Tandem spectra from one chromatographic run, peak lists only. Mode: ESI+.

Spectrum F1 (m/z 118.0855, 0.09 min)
58.0644,1000

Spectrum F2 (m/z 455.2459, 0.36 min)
70.0368,232 92.0667,435 95.0650,1000 96.0784,417 106.0833,321 122.0589,726 133.0917,216 146.0813,210 171.1077,273 254.1416,310

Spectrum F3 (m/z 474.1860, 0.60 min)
60.0417,289 95.0356,1000 108.0391,364 139.0854,686 166.1098,322 180.1044,357 182.0961,343 196.0912,325 237.1192,314 239.1006,334

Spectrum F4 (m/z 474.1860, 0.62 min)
69.0553,475 94.0354,393 99.0464,1000 120.0399,386 122.9910,384 123.0497,428 160.9791,431 166.0780,437 194.0777,709 394.1841,409

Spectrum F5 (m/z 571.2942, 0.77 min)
86.0638,562 196.0912,814 236.1310,860 237.1276,650 278.1417,494 280.1244,488 296.1648,471 339.2002,1000 367.1925,501 393.2179,663

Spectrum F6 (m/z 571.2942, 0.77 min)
182.0671,412 223.1040,288 295.1518,445 322.1680,602 333.1483,264 339.1989,1000 367.1952,299 370.1906,263 393.2104,409 455.2290,285

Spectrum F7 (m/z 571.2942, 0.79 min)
150.0461,242 151.0824,293 156.0572,348 165.0991,300 296.1470,224 304.1569,256 322.1822,224 339.1960,1000 370.1887,378 455.2440,620

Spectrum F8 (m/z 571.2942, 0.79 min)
182.0727,264 196.0917,416 238.1310,284 322.1674,291 339.1963,1000 340.2016,287 349.1748,406 367.1924,236 437.2249,287 455.2386,466

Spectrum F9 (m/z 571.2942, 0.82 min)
70.0263,316 160.0950,401 180.0540,410 196.1021,745 267.1306,529 330.1798,375 339.1940,1000 367.1942,368 394.1888,373 455.2496,574

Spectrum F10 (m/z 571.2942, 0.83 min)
125.0709,565 165.1005,434 295.1325,430 296.1559,575 305.1518,1000 322.1665,897 322.1866,400 339.2014,716 340.1974,427 455.2408,421

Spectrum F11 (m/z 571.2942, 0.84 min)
224.0972,648 280.1191,593 296.1576,431 304.1580,1000 306.1788,485 321.1880,458 322.1652,765 339.1949,464 340.1983,653 350.1699,446

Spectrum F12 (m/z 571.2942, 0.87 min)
86.0580,881 136.0731,894 167.0773,911 181.0894,574 196.0865,664 241.1133,741 254.1371,1000 325.2180,812 339.2022,564 350.1700,548

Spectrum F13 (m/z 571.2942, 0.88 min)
69.0327,747 190.1053,425 237.1120,798 241.1131,452 296.1487,909 308.1905,1000 311.1653,552 322.1671,598 339.2048,909 376.1780,457

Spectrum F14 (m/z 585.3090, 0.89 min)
111.0450,302 191.1220,383 196.0903,316 242.9369,422 280.1251,533 321.1891,1000 322.1742,428 339.1945,980 352.1734,303 455.2371,299

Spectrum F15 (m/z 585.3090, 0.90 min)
70.0623,1000 111.0415,429 156.0582,454 167.0737,466 179.0706,673 219.1039,467 278.1465,426 322.1684,511 339.2003,461 370.1971,557

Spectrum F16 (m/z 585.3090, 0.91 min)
126.0548,392 236.1377,356 267.1421,728 296.1593,687 304.1616,363 321.1894,1000 324.1393,355 339.1859,649 350.1548,533 411.2109,434

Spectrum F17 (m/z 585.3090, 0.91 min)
237.1139,837 265.1304,494 296.1565,761 304.1622,577 321.1869,412 322.1714,470 339.1991,1000 359.1654,433 366.2103,661 367.1985,759

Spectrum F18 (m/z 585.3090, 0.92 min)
83.0522,472 97.0886,452 268.9856,563 296.1611,776 339.2076,1000 350.1825,557 358.1861,504 367.1853,530 368.1900,548 465.2352,496

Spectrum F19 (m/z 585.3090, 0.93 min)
136.0749,323 137.0706,309 219.1216,314 279.1828,354 296.1631,1000 321.1873,300 322.1785,392 339.2095,647 349.1881,300 437.2474,327

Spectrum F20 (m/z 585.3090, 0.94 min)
69.0330,341 267.1231,411 280.1305,345 308.1945,297 321.1879,325 322.1685,317 339.1955,1000 412.2005,316 455.2430,676 469.2607,355

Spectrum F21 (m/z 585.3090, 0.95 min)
69.0327,553 86.0609,610 210.1102,789 252.1231,648 265.1237,604 280.1198,509 296.1554,1000 322.1719,680 340.1979,707 370.1943,568

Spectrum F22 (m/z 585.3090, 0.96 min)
75.0392,602 136.0716,610 154.0414,1000 154.9997,934 191.0838,546 211.1147,675 296.1627,932 339.2022,705 340.2133,557 359.1603,604

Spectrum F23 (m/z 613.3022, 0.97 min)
56.9656,479 69.0332,487 162.0857,537 223.0956,454 306.1346,915 322.1729,1000 339.2082,410 350.1833,442 367.1912,546 437.2353,892

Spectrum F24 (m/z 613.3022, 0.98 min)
155.0814,438 160.0908,479 281.1405,675 293.1462,376 296.1193,356 306.1291,355 317.1441,403 322.1806,393 339.1996,528 349.1784,1000

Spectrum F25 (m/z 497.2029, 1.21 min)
68.9635,402 86.9518,209 94.9801,319 98.9774,375 121.0936,342 121.9968,359 137.0458,388 174.0588,837 199.0082,1000 268.0647,800

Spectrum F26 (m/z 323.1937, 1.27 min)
57.0515,479 58.0464,494 66.0141,506 83.0467,434 105.0395,487 132.0428,1000 152.0232,354 153.0347,286 158.0043,661 226.0210,542

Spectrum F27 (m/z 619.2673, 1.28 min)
72.0606,560 86.0723,736 205.0446,967 206.9822,625 219.9952,525 224.9866,818 251.0310,844 278.0359,991 282.0391,596 319.0396,1000

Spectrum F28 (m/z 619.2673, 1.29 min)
86.0709,366 151.9890,1000 205.0385,462 206.9795,480 208.0340,449 224.9854,246 276.9964,340 278.0327,394 319.0335,366 334.0463,350

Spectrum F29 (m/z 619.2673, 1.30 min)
86.0939,629 152.0339,461 166.0806,462 191.0367,316 205.0918,374 207.0350,1000 251.1023,308 278.1140,295 319.1220,643 334.1365,512

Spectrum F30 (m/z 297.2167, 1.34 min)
56.0339,427 57.0545,1000 65.0221,154 67.0366,617 70.0470,120 82.0431,161 83.0443,136 84.0592,368 92.0236,139 94.0410,162

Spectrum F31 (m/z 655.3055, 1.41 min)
110.0197,146 150.0543,173 154.0460,360 166.0449,212 259.0653,1000 265.1124,263 312.1295,688 358.1357,750 471.1801,292 472.1820,151

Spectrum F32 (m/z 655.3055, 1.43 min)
150.0548,230 152.0657,258 154.0442,221 213.0581,302 222.0728,218 259.0669,893 265.1130,604 312.1285,1000 358.1348,773 471.1819,588

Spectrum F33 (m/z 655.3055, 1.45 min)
154.0063,734 213.0086,333 258.9972,947 265.0413,433 312.0464,1000 336.0632,385 358.0388,778 359.0377,417 407.0728,300 471.0567,719

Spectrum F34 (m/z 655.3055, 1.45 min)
112.0043,485 150.0129,919 154.0046,647 258.9950,414 279.0170,428 279.0499,593 312.0477,417 324.0572,617 326.0555,1000 358.0389,562

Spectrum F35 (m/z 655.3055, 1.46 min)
150.0137,1000 154.0030,417 160.0281,312 225.0233,382 273.0077,594 279.0247,391 279.0581,342 293.0257,359 350.0386,358 372.0455,531

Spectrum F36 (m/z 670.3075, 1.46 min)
140.0285,304 154.0053,473 166.0363,258 273.9915,971 279.0511,284 327.0393,1000 373.0323,943 374.0362,247 486.0559,477 487.0434,248

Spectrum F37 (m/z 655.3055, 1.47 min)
150.0520,1000 154.0454,458 177.0994,268 253.1132,397 265.1108,258 273.0862,286 326.1447,313 336.1514,245 372.1519,481 485.1950,279

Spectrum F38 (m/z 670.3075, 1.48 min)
72.0793,203 151.0384,425 154.0481,537 166.0816,336 206.0800,248 225.0808,258 274.0693,438 327.1288,763 373.1345,1000 486.1833,448

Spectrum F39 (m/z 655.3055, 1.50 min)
86.0957,764 152.0102,998 154.0475,1000 166.0389,890 177.1014,881 205.0970,903 227.0740,667 273.0796,865 349.1500,673 372.1527,885

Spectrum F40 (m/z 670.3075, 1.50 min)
86.0739,490 150.9944,427 154.0114,487 273.0114,883 326.0606,703 327.0476,1000 327.0747,477 372.0561,514 373.0518,602 486.0634,830

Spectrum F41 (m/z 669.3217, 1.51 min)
150.0137,322 154.0047,445 273.0059,568 273.9966,177 279.0518,235 326.0541,1000 327.0357,175 372.0492,826 485.0643,531 486.0615,201

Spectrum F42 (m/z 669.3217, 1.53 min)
140.0671,200 154.0459,401 233.0869,166 273.0809,557 274.0836,203 326.1473,332 336.1529,204 350.1669,160 372.1458,1000 485.1948,465

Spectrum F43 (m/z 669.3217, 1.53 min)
150.0530,524 154.0481,477 273.0821,761 279.1317,343 280.1363,311 326.1474,745 327.1404,276 372.1510,1000 373.1497,349 485.1958,552

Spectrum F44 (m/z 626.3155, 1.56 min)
70.0626,420 138.0544,629 202.0483,435 209.0918,359 246.0708,1000 255.1052,334 299.1439,272 301.1150,881 345.1396,780 442.1942,385

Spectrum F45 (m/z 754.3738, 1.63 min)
100.0383,506 138.0514,397 227.0783,542 237.1220,899 244.0574,562 328.1204,411 374.1277,647 473.1987,831 570.2603,1000 571.2556,617

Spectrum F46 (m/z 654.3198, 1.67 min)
72.0824,538 112.0350,431 237.1181,1000 276.1675,424 301.1121,626 308.1539,543 372.1487,416 373.1463,531 424.1678,487 470.1997,417

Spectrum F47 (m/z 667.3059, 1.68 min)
86.0949,487 150.0525,540 151.0543,272 205.0954,575 233.0931,250 254.0873,278 273.0801,328 326.1504,1000 372.1476,547 483.1862,726

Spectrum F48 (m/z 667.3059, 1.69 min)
94.0601,453 150.0541,1000 177.1015,365 205.0968,330 227.0776,304 273.0823,752 326.1423,901 372.1494,280 483.1800,659 484.1828,388

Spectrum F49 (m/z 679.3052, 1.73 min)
160.0359,192 264.0725,181 265.0602,266 283.0643,679 336.1317,1000 337.1301,390 382.1310,596 383.1374,209 495.1815,379 496.1816,197

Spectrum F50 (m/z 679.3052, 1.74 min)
86.0939,222 237.0586,190 243.0769,192 265.0551,465 283.0666,481 336.1272,1000 382.1325,518 383.1373,185 495.1846,524 496.1788,205

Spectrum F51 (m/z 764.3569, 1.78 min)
237.1175,293 308.1560,248 338.1035,559 340.0903,236 384.1158,348 393.1486,236 437.1782,336 483.1808,461 536.2050,308 580.2353,1000

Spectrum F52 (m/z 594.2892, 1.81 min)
72.0789,578 100.0343,498 105.0336,449 160.0733,667 166.0821,834 188.0707,432 228.0656,514 281.1264,563 327.1318,1000 328.1267,401

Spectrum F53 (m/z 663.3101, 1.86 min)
70.0570,145 160.0219,109 265.0263,290 283.0366,564 336.0939,1000 337.1005,163 382.0943,833 383.0949,188 479.1381,356 480.1370,108

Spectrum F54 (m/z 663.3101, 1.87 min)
237.0370,153 263.1079,146 265.0324,267 283.0381,638 284.0439,180 336.0983,1000 337.0955,276 382.0957,513 383.0993,142 479.1409,380

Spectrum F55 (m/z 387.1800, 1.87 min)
51.0171,37 77.0308,434 79.0457,450 80.0478,56 91.0433,32 93.0602,47 103.0435,207 104.0483,40 105.0592,1000 106.0634,123

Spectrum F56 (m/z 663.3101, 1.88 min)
160.0217,123 209.0668,142 237.0357,208 265.0280,159 283.0360,436 336.0939,1000 337.0952,179 382.0941,460 479.1376,330 480.1366,175

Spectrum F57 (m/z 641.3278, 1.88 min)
70.0567,279 72.0352,116 86.0867,295 100.0281,104 124.0990,80 132.0874,248 160.0214,1000 161.0255,89 215.0566,75 243.0470,91

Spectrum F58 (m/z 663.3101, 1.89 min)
70.0631,97 86.0963,97 160.0387,227 265.0525,261 283.0672,383 336.1310,1000 337.1292,217 382.1366,388 479.1853,258 480.1870,99

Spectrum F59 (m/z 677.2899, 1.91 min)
160.0216,298 237.0334,230 265.0259,307 266.0306,222 283.0377,271 336.0938,1000 337.0941,263 382.0973,312 493.1139,371 494.1150,224

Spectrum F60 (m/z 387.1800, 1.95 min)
51.0171,81 65.0290,47 77.0301,421 78.0312,33 79.0451,431 91.0431,113 93.0590,26 103.0427,220 105.0578,1000 106.0611,42

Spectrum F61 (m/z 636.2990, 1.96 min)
72.0730,186 86.0856,342 119.0346,211 202.0571,167 242.0490,260 277.0793,199 295.1075,1000 296.1178,158 341.1050,572 452.1200,231

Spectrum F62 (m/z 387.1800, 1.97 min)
51.0147,24 77.0289,512 78.0317,43 79.0445,383 80.0476,25 91.0448,57 103.0411,214 104.0427,37 105.0573,1000 106.0602,85

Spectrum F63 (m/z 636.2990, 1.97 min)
70.0564,373 86.0863,496 119.0344,451 224.0423,324 242.0516,322 295.1079,1000 296.1068,407 341.1082,325 452.1178,366 452.1343,326

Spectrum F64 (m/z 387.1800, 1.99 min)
51.0164,66 65.0314,54 77.0299,474 79.0450,491 80.0488,81 91.0436,112 103.0434,254 104.0475,38 105.0582,1000 106.0605,78

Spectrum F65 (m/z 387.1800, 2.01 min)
77.0304,389 78.0336,49 79.0457,303 80.0496,31 91.0428,56 103.0419,178 105.0588,1000 106.0605,97

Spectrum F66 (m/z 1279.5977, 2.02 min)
393.1292,79 796.2369,93 797.2426,74 982.2695,77 1053.3101,709 1054.3113,412 1055.3142,79 1166.3789,1000 1167.3816,727 1168.3752,204

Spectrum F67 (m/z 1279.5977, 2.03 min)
683.1635,85 796.2341,186 797.2426,111 980.2844,74 1053.3114,705 1054.3154,406 1055.3062,107 1166.3845,958 1167.3856,1000 1168.3809,210

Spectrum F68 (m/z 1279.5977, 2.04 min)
506.1944,89 683.1597,75 796.2350,211 1053.3123,660 1054.3054,316 1055.3040,130 1166.3840,1000 1167.3853,839 1168.3868,312 1169.3925,63

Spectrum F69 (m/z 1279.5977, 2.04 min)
506.2055,94 657.1879,72 683.1618,120 796.2421,176 797.2428,172 1053.3145,333 1054.3184,294 1166.3834,1000 1167.3887,762 1168.3848,168

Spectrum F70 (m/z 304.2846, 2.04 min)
55.0475,174 56.0426,1000 57.0493,117 57.0640,477 58.0606,117 60.0360,315 72.0414,184 72.0750,142 88.0648,397 118.0693,100

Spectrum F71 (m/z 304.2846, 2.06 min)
55.0485,302 56.0434,1000 57.0648,554 58.0586,119 58.0667,137 74.0546,95 77.0296,160 88.0682,640 89.0691,83 118.0717,102

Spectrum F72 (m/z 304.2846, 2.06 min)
55.0494,79 56.0420,1000 57.0409,96 57.0633,596 58.0576,42 70.0542,51 74.0524,133 88.0651,513 89.0663,137 193.7914,169

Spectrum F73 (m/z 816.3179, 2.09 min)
223.0774,167 279.0612,147 310.0954,144 324.1116,173 336.1115,707 390.0523,181 393.1272,1000 394.1297,285 407.1355,236 416.0331,157

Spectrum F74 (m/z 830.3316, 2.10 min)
154.0466,542 166.0824,240 336.1499,1000 337.1498,246 350.1651,337 390.1006,248 407.1844,618 416.0815,277 646.2017,329 647.2123,266

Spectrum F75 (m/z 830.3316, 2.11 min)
154.0467,173 223.1040,242 279.1301,226 336.1494,1000 350.1614,197 390.1015,165 407.1889,389 416.0805,203 487.1548,186 646.2065,322

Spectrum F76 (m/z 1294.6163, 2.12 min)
796.3254,148 797.3136,89 1067.4257,77 1068.4448,536 1069.4371,231 1180.5105,104 1181.5280,1000 1182.5319,541 1183.5397,166 1294.6150,653

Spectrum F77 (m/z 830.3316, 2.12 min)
154.0451,197 279.1293,159 336.1507,1000 390.1001,194 391.1095,155 407.1848,500 408.1858,153 416.0817,179 487.1556,174 646.2069,268

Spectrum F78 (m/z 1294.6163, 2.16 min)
796.3196,70 797.3210,118 997.4072,124 1067.4473,105 1068.4423,488 1069.4406,137 1181.5319,1000 1182.5298,557 1183.5269,88 1294.6167,618

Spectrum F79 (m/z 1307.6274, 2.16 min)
421.2004,135 796.3244,213 797.3152,172 1081.4519,397 1082.4609,329 1194.5366,1000 1195.5353,997 1196.5398,414 1197.5042,133 1307.6157,654

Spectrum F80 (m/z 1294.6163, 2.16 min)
408.1801,77 796.3129,67 797.3229,78 997.4008,66 1068.4410,464 1069.4447,148 1181.5293,1000 1182.5336,481 1183.5277,120 1294.6127,661

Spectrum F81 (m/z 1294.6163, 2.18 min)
407.1903,60 796.3191,61 797.3156,92 997.3971,129 1068.4388,575 1069.4449,165 1181.5297,1000 1182.5272,401 1183.5209,84 1294.6117,679

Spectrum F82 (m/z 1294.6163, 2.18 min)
796.3256,90 797.3284,161 1068.4418,471 1069.4391,155 1110.4899,71 1180.5109,75 1181.5258,1000 1182.5294,458 1183.5222,83 1294.6133,686

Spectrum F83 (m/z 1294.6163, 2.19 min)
407.1833,74 639.2267,42 797.3280,115 997.4012,48 1067.4303,60 1068.4460,421 1069.4319,83 1181.5299,1000 1182.5270,389 1294.6134,456

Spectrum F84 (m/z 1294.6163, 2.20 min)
797.3215,88 997.4004,86 1067.4268,75 1068.4437,437 1069.4484,125 1180.5040,79 1181.5297,1000 1182.5308,406 1183.5256,213 1294.6077,563

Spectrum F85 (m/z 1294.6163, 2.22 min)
407.1850,76 797.3253,82 997.4092,99 1067.4299,92 1068.4456,438 1069.4341,163 1181.5292,1000 1182.5262,518 1183.5248,86 1294.6135,644

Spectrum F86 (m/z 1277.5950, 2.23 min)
796.3141,197 797.3159,149 1051.4088,313 1052.4059,197 1053.4185,159 1164.4973,1000 1165.4957,826 1166.5026,724 1167.5009,134 1277.5773,331

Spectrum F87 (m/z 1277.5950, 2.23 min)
796.3219,359 1051.4160,336 1052.4069,257 1053.4152,219 1093.4568,104 1164.4956,1000 1165.4968,735 1166.5034,583 1167.5022,181 1277.5787,480

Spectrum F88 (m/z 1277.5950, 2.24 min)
796.3231,261 797.3239,176 1051.4099,330 1052.4248,137 1053.4172,135 1093.4471,156 1164.4929,1000 1165.5017,779 1166.5042,428 1277.5763,454

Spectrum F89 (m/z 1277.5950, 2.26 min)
504.2364,61 639.2475,65 796.3134,252 1051.4082,191 1052.3994,99 1164.4971,1000 1165.5016,687 1166.5049,354 1167.4962,71 1277.5834,338

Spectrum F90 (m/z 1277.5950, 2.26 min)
683.2315,143 796.3171,270 1051.4050,173 1052.4192,142 1093.4475,110 1164.4962,1000 1165.5001,859 1166.5092,300 1167.5106,122 1277.5764,346

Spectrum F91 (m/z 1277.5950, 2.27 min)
683.2385,183 796.3179,265 797.3224,149 1051.4170,244 1052.3994,143 1052.4407,113 1164.5013,1000 1165.5007,801 1166.5016,385 1277.5825,439

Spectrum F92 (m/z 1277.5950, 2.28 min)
657.2545,126 796.3237,189 797.3214,96 1051.4288,454 1052.4307,188 1053.4630,96 1164.5109,1000 1165.5067,895 1166.5081,336 1277.5820,430

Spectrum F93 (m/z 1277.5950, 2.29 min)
796.3268,307 981.3796,126 1051.4164,373 1052.4301,365 1053.4497,122 1093.4725,173 1164.5095,1000 1165.5088,673 1166.4974,250 1277.5793,410

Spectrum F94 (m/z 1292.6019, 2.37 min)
796.3280,80 797.3248,191 798.3301,73 995.3890,109 1066.4266,437 1067.4248,200 1179.5120,1000 1180.5157,589 1181.5206,108 1292.5942,552

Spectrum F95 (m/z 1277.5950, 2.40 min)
766.2632,108 796.3185,151 980.3951,161 1051.4454,452 1052.4460,311 1053.4460,106 1164.5287,1000 1165.5341,889 1166.5276,359 1277.6121,530

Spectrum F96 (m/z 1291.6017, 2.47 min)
796.3192,92 994.4073,77 1065.4410,400 1066.4454,249 1067.4471,141 1178.5298,1000 1179.5355,913 1180.5323,239 1181.5275,87 1291.6172,456

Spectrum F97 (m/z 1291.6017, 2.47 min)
657.2589,73 796.3250,197 797.3371,99 1065.4431,538 1066.4340,312 1178.5265,1000 1179.5325,775 1180.5244,263 1181.5212,73 1291.6143,378

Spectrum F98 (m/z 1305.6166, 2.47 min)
796.3308,129 1008.3994,164 1079.4408,464 1080.4362,366 1081.4252,140 1192.5283,1000 1193.5271,977 1194.5260,268 1195.5299,154 1305.6041,652

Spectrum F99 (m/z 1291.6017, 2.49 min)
683.3774,123 752.4702,115 796.4641,239 797.4786,195 1065.6205,525 1066.6216,362 1067.6040,150 1178.7323,1000 1179.7314,892 1180.7273,278

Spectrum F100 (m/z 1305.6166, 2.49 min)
796.4611,155 1066.6074,255 1079.6284,521 1080.6294,239 1081.6389,175 1122.6926,144 1179.7117,172 1192.7455,768 1193.7411,1000 1194.7407,273

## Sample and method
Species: Antarctic bacteria
Mass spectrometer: Agilent QTOF
Preparation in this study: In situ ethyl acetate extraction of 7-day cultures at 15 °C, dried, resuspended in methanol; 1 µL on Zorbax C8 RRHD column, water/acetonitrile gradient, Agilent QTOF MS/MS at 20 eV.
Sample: treatment: lipopolysaccharide (LPS); medium: IMA
Project: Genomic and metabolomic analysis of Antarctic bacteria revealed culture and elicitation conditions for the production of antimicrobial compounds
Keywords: Metabolome, Antarctic, Bacteria
